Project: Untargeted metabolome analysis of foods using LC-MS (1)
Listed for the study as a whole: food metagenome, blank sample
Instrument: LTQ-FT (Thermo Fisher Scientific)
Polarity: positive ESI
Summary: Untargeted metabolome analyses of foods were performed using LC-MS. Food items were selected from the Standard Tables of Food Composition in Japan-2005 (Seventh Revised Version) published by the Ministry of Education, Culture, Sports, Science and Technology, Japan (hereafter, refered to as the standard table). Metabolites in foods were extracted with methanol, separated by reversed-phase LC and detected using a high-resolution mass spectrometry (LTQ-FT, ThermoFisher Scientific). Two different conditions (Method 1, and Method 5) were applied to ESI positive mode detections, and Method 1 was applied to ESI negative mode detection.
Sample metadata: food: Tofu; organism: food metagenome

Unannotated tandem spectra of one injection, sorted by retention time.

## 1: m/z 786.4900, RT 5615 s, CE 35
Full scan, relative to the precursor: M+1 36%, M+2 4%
[545.3294,10] [610.9255,17] [627.4768,11] [628.4752,31] [629.3932,11] [645.5970,17] [646.4063,12] [668.2767,50] [669.4692,94] [725.2384,14] [750.5906,25] [751.5156,21] [768.2988,44] [769.3824,100]

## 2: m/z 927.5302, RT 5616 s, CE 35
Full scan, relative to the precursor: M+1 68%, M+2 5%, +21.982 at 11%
[561.1809,63] [597.4323,28] [615.5342,25] [663.5623,26] [699.6231,53] [853.6417,62] [869.4663,24] [883.7275,22] [909.3559,100]

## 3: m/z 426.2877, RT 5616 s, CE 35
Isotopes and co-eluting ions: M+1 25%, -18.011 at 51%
[171.1692,11] [179.1019,18] [252.2084,10] [281.2292,29] [284.2621,15] [286.9104,10] [359.3342,10] [369.3791,22] [380.2843,12] [390.9533,14] [395.3172,52] [407.0247,30] [408.1404,100] [409.2114,14]

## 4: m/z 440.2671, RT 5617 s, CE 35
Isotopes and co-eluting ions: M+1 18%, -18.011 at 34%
[169.1079,19] [239.3020,27] [244.1888,29] [259.2946,35] [261.1633,14] [277.2990,14] [295.2597,25] [322.2689,19] [353.3817,38] [391.2508,37] [394.0200,35] [404.7166,68] [422.2216,100] [423.2364,32]

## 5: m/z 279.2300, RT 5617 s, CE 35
[94.9115,3] [149.0611,8] [155.0388,3] [204.8716,100] [221.1546,10] [235.2111,2] [243.1987,4] [261.2021,23]

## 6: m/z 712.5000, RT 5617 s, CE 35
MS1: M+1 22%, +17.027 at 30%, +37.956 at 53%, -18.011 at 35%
[385.1758,23] [419.1467,28] [469.5429,28] [482.9964,43] [493.4359,82] [542.5408,49] [606.3417,67] [623.2327,63] [626.4361,42] [627.3575,32] [676.3196,78] [677.4062,34] [694.5771,26] [695.6160,100]

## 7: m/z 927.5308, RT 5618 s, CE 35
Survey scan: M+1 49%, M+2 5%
[294.3547,28] [427.1943,19] [449.7368,39] [583.2307,32] [619.1612,40] [642.6880,53] [665.3792,30] [717.3785,46] [735.5804,47] [781.0165,36] [799.8089,31] [857.8027,37] [869.6099,100] [883.3434,23]

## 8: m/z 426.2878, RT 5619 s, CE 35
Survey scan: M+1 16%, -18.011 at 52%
[133.0735,19] [278.0176,18] [332.2127,28] [336.3069,19] [339.2151,47] [357.3307,33] [360.3228,11] [380.2916,10] [390.1178,13] [395.2640,29] [398.4318,19] [407.6711,59] [408.4895,100] [409.4013,22]

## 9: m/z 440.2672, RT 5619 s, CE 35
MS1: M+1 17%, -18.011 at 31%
[135.1042,8] [177.1797,14] [215.0571,10] [259.1643,15] [339.3996,9] [346.2259,12] [369.1111,18] [370.3001,12] [404.7536,13] [405.4596,11] [408.8009,13] [421.4399,33] [422.2738,100] [423.2603,20]

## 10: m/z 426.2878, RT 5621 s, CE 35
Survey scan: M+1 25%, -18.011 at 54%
[237.9346,29] [281.1068,14] [284.2168,7] [353.0298,10] [376.9625,9] [380.2811,14] [384.8875,8] [390.7880,9] [391.7520,11] [396.0894,12] [407.3050,48] [408.2960,100] [415.9370,9] [416.8892,26]

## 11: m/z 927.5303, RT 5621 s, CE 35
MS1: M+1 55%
[439.4326,30] [444.4088,39] [467.2419,41] [583.6940,45] [601.2289,23] [688.6592,15] [787.5895,35] [813.3925,19] [891.3509,20] [902.4672,19] [909.4765,100] [919.1052,29]

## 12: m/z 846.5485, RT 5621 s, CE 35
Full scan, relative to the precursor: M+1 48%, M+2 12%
[608.3540,9] [672.4363,9] [690.4364,73] [703.5593,9] [718.8433,10] [730.4642,29] [747.4120,26] [748.5086,22] [794.5999,17] [805.3225,11] [812.5695,30] [829.6729,18] [830.7289,100] [831.5153,40]

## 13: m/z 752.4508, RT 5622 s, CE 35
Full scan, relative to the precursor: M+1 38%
[587.2927,4] [605.4108,8] [623.1732,2] [734.3730,100]

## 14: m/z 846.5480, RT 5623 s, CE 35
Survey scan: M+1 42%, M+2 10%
[552.5458,10] [590.5916,3] [606.4628,27] [646.4451,46] [688.5529,4] [706.3146,16] [710.4798,9] [714.4324,4] [728.5869,29] [746.4037,100] [750.4976,4] [810.6242,7] [827.5865,3] [828.4713,42]

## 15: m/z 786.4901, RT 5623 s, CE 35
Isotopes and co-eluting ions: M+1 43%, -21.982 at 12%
[227.1235,4] [497.1491,2] [505.3563,4] [528.4311,2] [545.4500,16] [609.7955,5] [627.4866,21] [628.4577,6] [645.6231,10] [668.5352,100] [725.4398,5] [740.0137,3] [750.5789,45] [768.3724,93]

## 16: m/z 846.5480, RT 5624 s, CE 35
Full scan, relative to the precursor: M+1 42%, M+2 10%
[417.1340,15] [526.4498,17] [645.6099,18] [672.5184,15] [690.3612,40] [729.7003,17] [730.6672,21] [747.4850,26] [748.4219,21] [789.3083,32] [812.6446,18] [829.5828,19] [830.5283,100] [831.4410,65]

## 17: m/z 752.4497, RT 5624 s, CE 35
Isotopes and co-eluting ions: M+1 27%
[421.4458,7] [452.1879,3] [488.5823,3] [587.3525,12] [605.3080,10] [607.2182,3] [734.4279,100]

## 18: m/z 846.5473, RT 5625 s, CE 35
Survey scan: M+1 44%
[552.7676,4] [606.3279,24] [632.5574,4] [646.4859,57] [722.4847,4] [727.8824,7] [728.4930,47] [745.8822,4] [746.4921,100] [765.7914,4] [792.4293,4] [810.5458,16] [827.7255,5] [828.5435,57]

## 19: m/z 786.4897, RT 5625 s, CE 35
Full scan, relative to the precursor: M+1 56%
[320.3807,3] [505.3747,6] [545.4951,9] [609.4501,7] [627.3287,18] [628.3947,4] [644.7922,6] [645.5339,7] [668.5146,100] [669.8593,3] [725.4125,13] [750.4015,27] [751.0157,5] [768.3777,84]

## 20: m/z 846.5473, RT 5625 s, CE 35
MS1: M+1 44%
[647.4479,33] [648.4499,20] [688.7937,17] [690.4118,58] [708.4843,14] [727.4615,42] [730.5336,34] [747.7204,48] [748.4603,48] [789.3904,19] [812.5294,51] [829.3257,38] [830.4213,100] [831.2038,81]

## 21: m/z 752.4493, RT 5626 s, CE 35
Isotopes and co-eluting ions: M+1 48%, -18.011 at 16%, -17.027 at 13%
[587.4730,26] [605.3686,18] [734.2880,100] [735.2249,8]

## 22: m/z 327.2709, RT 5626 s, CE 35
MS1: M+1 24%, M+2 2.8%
[142.8412,3] [200.0656,2] [227.1251,6] [249.1641,2] [250.2861,5] [279.0952,9] [282.2524,4] [297.2569,15] [310.2161,100] [311.0984,4]

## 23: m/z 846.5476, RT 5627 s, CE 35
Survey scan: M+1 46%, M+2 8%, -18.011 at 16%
[535.5649,3] [568.6314,3] [606.4920,23] [646.4027,45] [688.3268,4] [706.6507,4] [727.8282,4] [728.6028,9] [746.3676,100] [747.0416,4] [786.8052,4] [810.4725,7] [828.4348,44] [829.1757,4]

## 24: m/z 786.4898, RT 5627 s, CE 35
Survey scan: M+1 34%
[505.3636,5] [545.3873,8] [609.5385,6] [627.5312,23] [628.5025,8] [645.5492,16] [650.7383,2] [668.4966,100] [686.4275,5] [725.2962,9] [750.3555,27] [767.2955,4] [768.3885,76] [769.7238,2]

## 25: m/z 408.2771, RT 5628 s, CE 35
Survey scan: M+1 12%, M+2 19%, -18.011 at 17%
[195.2403,10] [228.9770,10] [240.8843,13] [313.3168,11] [323.3902,16] [325.3683,16] [343.2256,17] [355.3602,19] [359.1666,24] [362.3524,10] [373.0829,31] [389.6671,14] [390.2716,100] [390.9208,49]

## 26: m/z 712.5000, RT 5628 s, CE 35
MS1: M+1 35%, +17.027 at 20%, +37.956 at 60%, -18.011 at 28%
[325.2838,69] [348.9666,50] [382.3327,53] [487.3255,33] [527.7755,71] [532.2202,38] [559.6938,42] [569.4424,80] [612.2270,42] [613.8170,40] [627.8693,61] [645.5975,68] [650.4188,35] [694.6950,100]

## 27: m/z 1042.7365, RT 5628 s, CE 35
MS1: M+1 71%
[714.7208,23] [717.8366,100] [721.2310,31] [734.0042,32] [749.8024,63] [859.6573,37] [872.9465,66] [879.3505,62] [880.3134,67] [918.5427,31] [954.8953,33] [956.4525,46] [1004.3875,56] [1024.3953,30]

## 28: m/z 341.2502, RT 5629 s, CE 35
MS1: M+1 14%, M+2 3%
[121.0071,3] [130.9021,2] [142.9536,3] [159.0592,4] [172.9637,5] [182.9970,2] [211.0516,4] [285.1018,2] [299.2546,2] [305.1047,3] [323.3350,100]

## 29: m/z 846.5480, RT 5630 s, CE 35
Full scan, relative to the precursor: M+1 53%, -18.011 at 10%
[606.4100,13] [623.0521,14] [646.7137,54] [647.6183,57] [690.4693,19] [707.2834,22] [728.1570,24] [729.3660,56] [746.5656,98] [747.5058,100] [787.5153,22] [811.3970,28] [828.9772,78] [829.6824,71]

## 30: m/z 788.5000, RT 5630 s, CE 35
[571.7047,10] [603.7830,11] [614.4600,10] [628.2009,11] [629.0771,17] [630.0825,13] [668.9215,25] [669.6743,24] [670.5618,35] [734.2653,13] [751.4512,23] [752.3808,67] [769.5009,25] [770.4053,100]

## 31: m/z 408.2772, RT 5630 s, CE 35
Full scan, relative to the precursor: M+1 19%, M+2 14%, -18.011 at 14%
[146.1760,17] [225.1236,11] [248.9122,16] [265.2627,13] [323.1835,31] [341.3280,14] [355.0360,11] [358.8826,40] [372.3639,17] [373.0349,20] [377.1947,31] [390.2900,100] [391.1558,56] [399.2608,48]

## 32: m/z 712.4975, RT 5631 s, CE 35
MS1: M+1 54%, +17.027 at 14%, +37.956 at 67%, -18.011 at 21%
[373.2247,41] [413.2836,35] [505.5941,50] [530.4946,41] [543.4722,52] [545.5930,61] [555.1945,62] [561.6550,39] [612.4018,56] [644.3407,62] [650.3142,38] [659.4343,59] [677.4649,60] [694.4219,100]

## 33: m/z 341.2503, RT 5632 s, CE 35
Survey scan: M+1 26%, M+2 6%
[109.1419,6] [124.8886,5] [159.0412,15] [186.9884,6] [207.0816,7] [209.9084,5] [211.1135,8] [235.1860,6] [246.7573,5] [273.0976,5] [295.2931,5] [305.2265,7] [323.2642,100] [323.9403,11]

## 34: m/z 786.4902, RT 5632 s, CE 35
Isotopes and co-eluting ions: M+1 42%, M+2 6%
[252.8362,15] [601.8628,18] [611.8062,11] [629.4697,21] [647.2792,19] [654.3555,23] [669.4430,20] [670.5128,88] [672.3704,14] [727.6923,15] [752.1893,66] [769.6560,46] [770.3807,100] [771.1323,20]

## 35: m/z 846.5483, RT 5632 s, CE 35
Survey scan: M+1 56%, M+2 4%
[606.3877,19] [646.3568,67] [647.4271,53] [688.6487,16] [706.5949,13] [707.3911,32] [728.4935,12] [729.5972,23] [746.5016,55] [747.4749,98] [810.5193,13] [811.2544,30] [828.5078,83] [829.5462,100]

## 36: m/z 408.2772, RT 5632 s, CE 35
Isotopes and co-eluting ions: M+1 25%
[157.1720,23] [239.2823,67] [243.2163,41] [285.1784,31] [287.0718,30] [296.3377,55] [341.0808,100] [354.9343,22] [355.9064,52] [359.4305,31] [373.0131,66] [377.3810,86] [378.6780,64] [391.4615,32]

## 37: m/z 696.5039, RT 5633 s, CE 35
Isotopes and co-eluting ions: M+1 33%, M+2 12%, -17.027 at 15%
[449.4585,19] [490.3005,24] [552.7644,29] [595.3533,33] [627.5204,19] [633.5784,22] [643.5515,24] [655.2197,19] [662.5696,54] [664.5690,18] [665.3159,50] [677.8276,47] [678.5004,100] [679.2300,58]

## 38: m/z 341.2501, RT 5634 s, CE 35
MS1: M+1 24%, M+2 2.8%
[133.0993,2] [135.0467,4] [142.9608,6] [158.8941,3] [169.0902,3] [173.0990,11] [187.1024,3] [197.0630,2] [247.2703,5] [287.0773,2] [295.1655,5] [299.1924,3] [305.2371,5] [323.3100,100]

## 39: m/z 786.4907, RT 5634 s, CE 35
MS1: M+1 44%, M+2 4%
[611.4426,17] [629.6200,26] [646.6578,14] [654.4282,35] [668.3140,17] [669.2933,28] [670.4830,88] [672.2840,17] [709.5309,12] [727.3742,20] [734.0459,11] [752.4230,84] [769.5498,38] [770.5048,100]

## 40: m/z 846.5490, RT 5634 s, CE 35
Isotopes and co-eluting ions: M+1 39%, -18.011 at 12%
[535.2000,14] [606.3698,14] [646.5012,74] [647.4826,31] [671.2718,11] [696.5193,11] [728.9008,16] [729.6748,45] [746.4584,23] [747.5610,83] [810.9731,32] [811.5762,30] [828.6946,50] [829.6270,100]

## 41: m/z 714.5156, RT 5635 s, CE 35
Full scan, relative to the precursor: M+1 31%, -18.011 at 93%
[349.4126,46] [421.4424,47] [529.2966,36] [542.4947,41] [543.5994,87] [555.5783,40] [571.2372,53] [611.3172,65] [628.7884,35] [661.5473,100] [664.7563,41] [678.1780,38] [679.5877,38] [696.6808,48]

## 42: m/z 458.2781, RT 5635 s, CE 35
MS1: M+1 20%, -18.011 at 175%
[313.3848,14] [339.1624,9] [354.0824,12] [379.1022,12] [409.2366,24] [412.4387,16] [415.8419,9] [417.6954,8] [422.2994,9] [426.4597,17] [427.1918,96] [439.5034,80] [440.2001,100] [441.1923,33]

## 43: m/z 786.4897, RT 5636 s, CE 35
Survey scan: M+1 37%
[505.5082,4] [546.3220,7] [628.5440,27] [629.6790,4] [645.5145,5] [646.6976,4] [668.5225,32] [669.5004,100] [707.7285,5] [725.4483,11] [751.3732,22] [755.7469,3] [768.3434,19] [769.5491,26]

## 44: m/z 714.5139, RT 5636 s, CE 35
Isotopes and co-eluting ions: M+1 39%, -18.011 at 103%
[238.2126,14] [331.2713,17] [399.3203,16] [428.2061,14] [477.1967,19] [521.5376,18] [528.3049,21] [529.4916,45] [546.4178,21] [555.4189,15] [597.4026,31] [661.4821,70] [679.3845,48] [697.3241,100]

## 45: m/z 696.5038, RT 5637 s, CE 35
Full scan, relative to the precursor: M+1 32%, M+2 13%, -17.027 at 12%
[210.1170,35] [384.8843,30] [415.3535,50] [437.7349,25] [457.1776,41] [465.3454,53] [479.0927,39] [508.3337,27] [615.2675,25] [637.6393,23] [643.5236,34] [647.5212,28] [664.5557,100] [665.4293,94]

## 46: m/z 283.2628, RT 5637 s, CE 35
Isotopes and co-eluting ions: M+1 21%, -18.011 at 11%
[95.0382,8] [100.9406,9] [108.9938,5] [121.0983,7] [122.9955,5] [134.9935,7] [148.9439,8] [163.1702,10] [165.1193,6] [177.1095,9] [191.1621,4] [225.0138,22] [247.1787,49] [265.2462,100]

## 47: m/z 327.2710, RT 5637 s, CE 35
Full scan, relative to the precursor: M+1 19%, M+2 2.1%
[214.2209,4] [227.2628,2] [250.1710,4] [279.1909,8] [282.3140,3] [292.1392,6] [297.0750,13] [310.2106,100] [311.0449,6]

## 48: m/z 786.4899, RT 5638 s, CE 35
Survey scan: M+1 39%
[352.3772,6] [480.7515,5] [546.4232,3] [627.5668,5] [628.5107,23] [645.3300,8] [646.5270,6] [668.4628,43] [669.5538,100] [726.0078,7] [751.0197,17] [751.6957,19] [768.2960,12] [769.3907,36]

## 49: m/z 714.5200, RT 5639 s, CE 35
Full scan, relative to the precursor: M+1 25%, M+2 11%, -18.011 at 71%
[334.3538,35] [446.2464,46] [502.6863,51] [531.4341,61] [537.2537,69] [545.3495,39] [561.5229,47] [575.4337,50] [601.9634,40] [623.4779,89] [643.4408,59] [650.8979,37] [661.5312,100] [696.4252,94]

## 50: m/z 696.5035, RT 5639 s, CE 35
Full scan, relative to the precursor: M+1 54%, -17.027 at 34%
[260.1594,27] [329.1307,33] [385.1252,18] [387.3770,18] [391.0711,19] [529.5786,24] [589.9731,24] [609.7324,23] [660.7401,63] [664.4633,96] [665.4262,100] [677.7859,50] [678.6161,73] [679.2470,22]

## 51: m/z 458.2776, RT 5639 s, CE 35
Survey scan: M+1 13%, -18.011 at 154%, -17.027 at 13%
[167.2056,9] [194.9353,9] [228.8319,10] [265.9977,11] [267.2083,9] [326.2907,9] [354.3107,9] [395.4860,10] [399.1635,8] [423.2230,12] [426.2198,11] [427.1465,19] [440.0924,100] [441.1717,72]

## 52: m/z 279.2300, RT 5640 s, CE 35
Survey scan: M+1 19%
[137.1565,15] [160.9235,7] [165.0959,19] [166.9302,19] [169.2188,15] [173.0054,16] [183.0274,9] [204.7929,82] [221.1461,39] [223.0679,18] [233.2197,16] [237.1942,22] [243.1510,34] [261.2233,100]

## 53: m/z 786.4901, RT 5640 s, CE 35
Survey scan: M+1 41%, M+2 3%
[545.7026,9] [610.4678,7] [627.4883,7] [628.5320,19] [629.4537,5] [645.6146,8] [646.5815,6] [668.4761,60] [669.5182,100] [726.3712,5] [750.4995,17] [751.6109,32] [768.4294,13] [769.3599,42]

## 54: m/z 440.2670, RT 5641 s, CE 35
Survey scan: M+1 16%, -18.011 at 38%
[223.0214,10] [277.3251,9] [319.3605,9] [353.2197,9] [367.3010,8] [369.2178,10] [372.9237,13] [387.2491,8] [403.2696,11] [404.7922,32] [409.2608,10] [422.2750,100] [423.2206,25] [425.4250,13]

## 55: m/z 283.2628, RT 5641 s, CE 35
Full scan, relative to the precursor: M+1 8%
[94.9860,7] [97.1237,6] [121.1350,5] [135.1079,17] [149.1322,11] [163.0943,8] [165.0981,5] [191.0555,5] [209.0193,5] [225.1405,30] [227.0619,8] [237.2722,5] [247.1632,50] [265.2210,100]

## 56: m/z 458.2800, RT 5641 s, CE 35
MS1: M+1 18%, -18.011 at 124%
[185.0977,38] [215.1957,27] [273.8130,19] [323.3127,21] [351.3455,18] [365.3079,26] [371.4167,27] [388.6979,24] [409.1913,17] [422.7885,83] [427.5162,20] [439.3796,84] [440.2623,100] [441.1811,33]

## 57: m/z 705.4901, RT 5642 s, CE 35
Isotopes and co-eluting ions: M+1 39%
[301.2311,6] [321.3207,6] [335.0707,9] [336.3447,9] [353.4026,100] [375.2922,37] [409.4174,72] [443.3287,8] [447.1365,9] [547.3964,28] [581.4643,6] [603.7226,9] [686.0394,6] [687.0056,14]

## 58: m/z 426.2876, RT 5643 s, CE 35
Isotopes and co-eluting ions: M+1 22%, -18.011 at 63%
[390.2725,24] [390.9011,45] [408.0695,100] [409.0985,31]

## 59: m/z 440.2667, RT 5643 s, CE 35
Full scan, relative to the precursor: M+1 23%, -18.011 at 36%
[144.9854,11] [201.2289,9] [219.1008,14] [225.0286,12] [242.1541,12] [252.8823,9] [285.1960,9] [352.4343,13] [387.1577,20] [394.0744,11] [404.8040,31] [405.4864,9] [409.1089,8] [422.1858,100]

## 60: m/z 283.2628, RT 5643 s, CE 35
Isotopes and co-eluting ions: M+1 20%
[96.9935,3] [101.0738,7] [108.9036,3] [114.9426,6] [121.0368,9] [129.0781,5] [148.9552,5] [151.1877,4] [156.8659,3] [167.1476,3] [224.9161,11] [227.1857,5] [239.2741,5] [265.2000,100]
